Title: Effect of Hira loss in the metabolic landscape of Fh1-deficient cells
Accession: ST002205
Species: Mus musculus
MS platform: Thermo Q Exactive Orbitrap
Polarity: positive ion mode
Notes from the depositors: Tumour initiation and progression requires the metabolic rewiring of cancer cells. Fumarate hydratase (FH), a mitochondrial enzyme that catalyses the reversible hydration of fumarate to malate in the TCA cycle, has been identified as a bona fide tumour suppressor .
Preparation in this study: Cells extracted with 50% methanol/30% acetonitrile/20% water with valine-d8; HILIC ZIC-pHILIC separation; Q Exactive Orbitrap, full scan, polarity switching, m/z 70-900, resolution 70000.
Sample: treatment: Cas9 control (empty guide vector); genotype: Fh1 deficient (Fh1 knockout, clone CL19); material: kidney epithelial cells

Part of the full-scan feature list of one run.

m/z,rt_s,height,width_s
148.042,412,2.5e5,12
105.074,412,2.4e5,10
199.180,412,2.2e5,10
400.143,412,2.1e5,13
146.165,413,7.5e5,38
149.023,413,6.7e5,176
203.052,413,4.3e5,14
162.104,413,3.9e5,18
248.124,413,3.5e5,7
685.202,413,2.9e5,24
760.583,413,2.4e5,7
182.071,414,4.5e5,21
437.132,414,2.4e5,15
243.149,414,2.3e5,15
154.086,414,2.0e5,8
147.076,414,2.0e5,12
212.080,416,7.2e5,66
339.621,416,5.8e5,14
292.035,416,3.0e5,25
168.113,416,2.8e5,7
386.146,416,2.8e5,10
506.205,416,2.8e5,38
204.087,416,2.4e5,15
207.065,416,2.3e5,7
250.051,417,2.1e6,22
145.049,417,3.9e5,12
280.121,417,3.4e5,45
198.113,417,3.2e5,64
564.290,417,2.6e5,15
198.097,417,2.5e5,15
180.086,418,9.3e5,16
302.070,418,4.6e5,15
336.147,418,3.0e5,5
91.054,418,3.0e5,20
163.109,418,2.7e5,21
224.092,418,1.9e5,20
162.105,419,5.9e5,14
236.073,419,5.5e5,24
396.168,419,3.9e5,34
240.142,419,3.3e5,16
206.081,419,2.9e5,20
164.070,419,2.8e5,20
210.113,419,2.3e5,7
212.121,419,2.0e5,22
295.149,419,1.9e5,22
183.078,420,5.8e5,27
158.081,420,5.0e5,29
127.039,420,2.1e5,14
213.094,421,1.8e6,34
212.081,421,1.2e6,37
121.065,421,3.8e5,28
200.173,421,2.9e5,5
369.213,421,2.8e5,14
209.069,421,2.5e5,8
86.096,421,2.3e5,13
115.095,421,2.0e5,8
243.133,421,2.0e5,15
318.154,421,1.9e5,9
124.076,421,1.9e5,8
158.154,423,6.3e5,23
212.117,423,4.0e5,23
252.048,423,2.0e5,21
223.107,424,1.3e6,25
120.052,424,2.6e5,14
212.068,424,2.6e5,13
184.085,425,5.5e5,21
87.044,425,2.9e5,8
208.108,425,1.9e5,8
249.184,425,1.9e5,20
118.065,426,6.2e5,23
226.045,426,4.5e5,20
140.011,426,3.6e5,13
98.984,426,3.5e5,23
182.092,426,2.9e5,21
204.063,426,2.4e5,12
148.097,426,2.2e5,12
106.086,426,2.1e5,7
193.095,427,6.1e5,23
240.123,427,2.1e5,8
216.095,428,2.4e5,13
160.133,430,1.6e6,19
212.128,430,2.6e5,15
79.021,431,2.1e6,15
308.090,431,3.6e5,15
212.130,431,2.9e5,5
161.136,433,1.9e5,14
178.122,434,5.3e5,21
212.058,434,2.8e5,23
79.021,439,1.8e6,6
79.021,442,1.9e6,6
450.047,443,6.4e5,26
503.050,445,1.0e6,24
144.102,445,7.9e5,19
419.550,445,2.4e5,12
608.057,445,2.2e5,12
720.053,445,2.1e5,10
78.785,445,2.1e5,14
391.053,446,9.0e5,26
495.062,446,8.8e5,26
605.061,446,7.9e5,21
